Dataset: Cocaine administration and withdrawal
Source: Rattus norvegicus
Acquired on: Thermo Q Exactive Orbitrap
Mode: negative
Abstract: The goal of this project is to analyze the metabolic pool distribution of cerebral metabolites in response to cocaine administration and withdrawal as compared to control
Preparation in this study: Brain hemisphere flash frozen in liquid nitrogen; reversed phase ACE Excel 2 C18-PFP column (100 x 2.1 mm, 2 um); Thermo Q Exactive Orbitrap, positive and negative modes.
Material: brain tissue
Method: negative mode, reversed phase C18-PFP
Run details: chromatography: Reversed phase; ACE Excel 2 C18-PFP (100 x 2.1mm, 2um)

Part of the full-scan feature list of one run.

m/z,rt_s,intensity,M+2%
749.6,376,6.7e3,-
498.8,376,6.6e3,-
348.8,376,6.1e3,-
228.8,377,2.0e4,-
185.0,377,1.5e4,-
348.0,377,9.9e3,-
590.7,377,8.7e3,-
454.5,377,7.9e3,-
436.9,377,7.8e3,-
416.9,377,7.7e3,-
568.5,377,6.6e3,-
145.0,378,2.3e4,-
101.0,378,1.8e4,16
506.9,378,1.3e4,-
279.2,402,8.8e3,-
279.2,415,3.6e4,-
255.2,415,3.0e4,-
281.3,415,1.7e4,-
281.2,447,1.6e4,-
279.2,447,9.8e3,-
